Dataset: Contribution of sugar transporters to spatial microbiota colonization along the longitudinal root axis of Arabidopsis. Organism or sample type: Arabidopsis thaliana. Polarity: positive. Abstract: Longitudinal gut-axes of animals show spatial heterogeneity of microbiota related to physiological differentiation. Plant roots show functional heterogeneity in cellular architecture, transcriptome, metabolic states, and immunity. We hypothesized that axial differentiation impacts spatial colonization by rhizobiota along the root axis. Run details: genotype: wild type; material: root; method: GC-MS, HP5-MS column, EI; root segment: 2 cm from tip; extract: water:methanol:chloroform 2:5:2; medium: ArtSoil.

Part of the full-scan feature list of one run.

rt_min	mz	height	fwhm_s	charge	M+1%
19.01	248.985	2.9e3	2	-	-
19.01	475.992	2.6e3	1	-	-
19.01	145.083	2.6e3	2	-	-
19.01	532.980	2.4e3	1	1	55
19.01	462.943	2.0e3	2	-	-
19.01	400.979	1.5e4	2	1	37
19.01	369.114	1.1e4	2	1	35
19.01	324.982	8.5e3	2	1	33
19.01	398.998	6.1e3	2	1	41
19.01	460.945	6.0e3	2	-	-
19.01	474.996	5.2e3	2	-	-
19.01	279.065	5.1e3	2	-	-
19.01	339.032	4.7e3	2	-	-
19.01	461.947	3.1e3	1	-	-
19.01	225.041	2.9e3	2	1	26
19.01	413.048	2.7e3	2	1	41
19.01	299.059	2.6e3	2	-	-
19.05	253.011	2.9e3	28	-	-
19.10	133.018	2.0e3	5	-	-
19.11	190.997	2.1e3	16	-	-
19.21	133.016	2.2e3	6	-	-
19.22	371.288	6.0e3	2	1	23
19.34	361.162	2.3e3	2	1	28
19.34	133.013	2.1e3	4	-	-
19.35	190.998	2.4e3	7	1	18
19.39	209.023	2.7e3	4	-	-
19.40	295.097	6.6e3	2	-	-
19.40	296.096	2.2e3	1	-	-
19.40	221.080	1.2e4	2	1	23
19.40	369.113	4.9e3	2	1	40
19.40	355.063	3.1e3	3	-	-
19.40	222.079	2.6e3	2	-	-
19.41	209.025	2.6e3	12	-	-
19.41	283.042	2.0e3	2	1	31
19.42	133.012	2.1e3	3	-	-
19.42	78.033	4.1e3	13	-	-
19.45	253.012	3.4e3	18	1	28
19.47	117.035	4.1e3	2	-	-
19.47	129.035	2.0e3	2	-	-
19.47	217.097	2.0e3	2	-	-
19.52	133.015	2.0e3	6	-	-
19.55	209.023	2.9e3	2	-	-
19.58	133.015	2.2e3	4	-	-
19.61	77.024	3.8e3	8	-	-
19.73	465.307	2.1e3	2	-	-
19.74	96.003	2.0e3	21	-	-
19.78	282.044	2.5e3	2	-	-
19.84	199.075	1.7e4	2	1	18
19.84	101.039	1.4e4	2	-	-
19.84	233.099	1.4e4	2	-	-
19.84	463.210	1.1e4	2	-	-
19.84	177.069	9.8e3	2	-	-
19.84	91.055	9.7e3	2	-	-
19.84	201.100	8.9e3	1	-	-
19.84	175.050	8.3e3	2	-	-
19.84	289.119	8.2e3	2	1	32
19.84	116.027	7.2e3	2	-	-
19.84	228.123	6.4e3	2	-	-
19.84	99.025	6.2e3	2	-	-
19.84	465.215	5.9e3	1	-	-
19.84	377.157	5.2e3	2	-	-
19.84	83.046	4.5e3	2	-	-
19.84	85.041	4.4e3	2	-	-
19.84	244.258	4.3e3	1	-	-
19.84	154.074	4.2e3	2	-	-
19.84	467.207	4.2e3	2	-	-
19.84	234.099	4.2e3	2	-	-
19.84	111.055	3.0e3	2	-	-
19.84	393.166	2.7e3	2	-	-
19.84	368.149	2.7e3	2	-	-
19.84	405.167	2.6e3	1	-	-
19.84	99.056	2.5e3	2	-	-
19.84	362.005	2.5e3	1	-	-
19.84	287.108	2.4e3	2	-	-
19.84	310.120	2.4e3	2	2	62
19.84	391.170	2.3e3	2	-	-
19.84	65.037	2.0e3	2	-	-
19.84	247.110	1.7e4	2	1	23
19.84	220.102	1.7e4	2	-	-
19.84	255.084	1.6e4	2	-	-
19.84	436.183	1.6e4	2	-	-
19.84	153.069	1.6e4	2	-	-
19.84	246.106	1.5e4	2	-	-
19.84	303.155	1.5e4	2	-	-
19.84	206.099	1.5e4	2	-	-
19.84	113.040	1.5e4	2	-	-
19.84	150.048	1.5e4	2	-	-
19.84	232.103	1.5e4	2	-	-
19.84	151.033	1.4e4	2	-	-
19.84	139.055	1.3e4	2	-	-
19.84	181.065	1.3e4	2	-	-
19.84	292.123	1.2e4	2	-	-
19.84	464.216	1.1e4	2	-	-
19.84	307.140	1.1e4	2	1	32
19.84	127.054	1.1e4	2	-	-
19.84	141.068	1.1e4	2	-	-
19.84	173.059	1.1e4	2	1	15
19.84	163.084	1.1e4	2	-	-
19.84	142.074	1.0e4	2	-	-
19.84	318.141	9.7e3	2	-	-
19.84	374.168	9.6e3	2	-	-
19.84	134.012	8.7e3	2	-	-
19.84	373.161	8.7e3	2	-	-
19.84	242.107	7.7e3	2	-	-
19.84	256.089	6.7e3	2	-	-
19.84	156.071	6.7e3	2	-	-
19.84	72.038	6.7e3	2	-	-
19.84	304.143	6.6e3	2	-	-
19.84	265.102	6.4e3	2	-	-
19.84	275.109	6.1e3	2	-	-
19.84	239.057	5.9e3	1	-	-
19.84	101.004	5.9e3	2	-	-
19.84	360.152	5.9e3	2	-	-
19.84	359.143	5.7e3	2	-	-
19.84	140.062	5.6e3	2	-	-
19.84	277.140	5.3e3	2	-	-
19.84	433.078	5.2e3	2	-	-
19.84	167.055	5.2e3	2	-	-
19.84	433.194	5.1e3	2	1	44
19.84	61.011	5.1e3	2	-	-
19.84	161.077	4.8e3	2	-	-
19.84	78.037	4.8e3	2	-	-
19.84	335.149	4.7e3	2	1	24
19.84	375.168	4.7e3	1	-	-
19.84	102.046	4.7e3	2	-	-
19.84	202.086	4.6e3	1	-	-
19.84	118.997	4.6e3	2	-	-
19.84	467.204	4.5e3	2	1	48
19.84	83.013	4.2e3	2	-	-
19.84	481.220	4.0e3	2	-	-
19.84	116.057	3.9e3	2	-	-
19.84	67.053	3.9e3	2	-	-
19.84	125.040	3.7e3	2	-	-
19.84	466.208	3.7e3	2	-	-
19.84	182.070	3.6e3	2	-	-
19.84	361.748	3.6e3	2	-	-
19.84	97.029	3.6e3	1	-	-
19.84	379.156	3.5e3	2	-	-
19.84	114.045	3.4e3	2	-	-
19.84	263.102	3.3e3	2	-	-
19.84	449.195	3.2e3	2	-	-
19.84	381.169	3.2e3	2	-	-
19.84	261.108	3.0e3	1	-	-
19.84	87.025	2.8e3	2	-	-
19.84	378.162	2.8e3	1	-	-
19.84	87.059	2.8e3	2	-	-
19.84	328.962	2.8e3	2	-	-
19.84	128.058	2.5e3	2	-	-
19.84	301.122	2.5e3	1	-	-
19.84	310.124	2.5e3	1	-	-
19.84	213.073	2.5e3	2	-	-
19.84	211.070	2.4e3	1	-	-
19.84	197.067	2.4e3	2	-	-
19.84	340.037	2.3e3	2	-	-
19.84	323.147	2.3e3	2	-	-
19.84	278.130	2.3e3	1	-	-
19.84	194.086	2.2e3	1	-	-
19.84	384.963	2.1e3	2	-	-
19.84	565.260	2.1e3	2	-	-
19.84	482.225	2.1e3	1	-	-
19.84	164.090	2.1e3	2	-	-
19.84	67.018	2.0e3	2	-	-
19.84	372.123	2.0e3	1	-	-
19.85	369.116	1.8e4	2	1	36
19.85	266.998	1.7e4	2	-	-
19.85	400.981	1.7e4	2	1	39
19.85	326.966	1.4e4	2	-	-
19.85	208.031	1.3e4	2	-	-
19.85	324.983	1.1e4	2	1	32
19.85	209.026	9.7e3	2	-	-
19.85	76.027	9.4e3	2	-	-
19.85	577.116	7.8e3	2	1	59
19.85	460.948	6.9e3	2	1	43
19.85	474.998	6.2e3	2	1	48
19.85	225.043	5.1e3	2	-	-
19.85	458.968	4.6e3	2	-	-
19.85	534.963	4.6e3	2	1	50
19.85	132.039	4.5e3	1	-	-
19.85	413.051	4.0e3	2	1	43
19.85	187.071	4.0e3	2	-	-
19.85	268.997	3.6e3	1	-	-
19.85	248.986	3.2e3	3	-	-
19.85	393.170	2.7e3	2	-	-
19.85	270.103	2.7e3	2	-	-
19.85	299.065	2.7e3	1	-	-
19.85	200.075	2.7e3	1	-	-
19.85	473.018	2.6e3	2	1	45
19.85	235.098	2.6e3	2	-	-
19.85	532.983	2.5e3	2	1	51
19.85	353.082	2.3e3	2	-	-
19.85	376.166	2.2e3	1	-	-
19.85	323.002	2.0e3	2	-	-
19.85	288.116	2.0e3	2	-	-
19.85	279.066	7.6e3	1	-	-
19.85	399.000	7.5e3	2	1	42
19.85	339.035	5.9e3	2	-	-
19.85	489.049	5.7e3	2	1	50
19.85	267.999	5.6e3	2	-	-
19.85	284.044	4.2e3	2	-	-
19.85	359.057	4.1e3	2	-	-
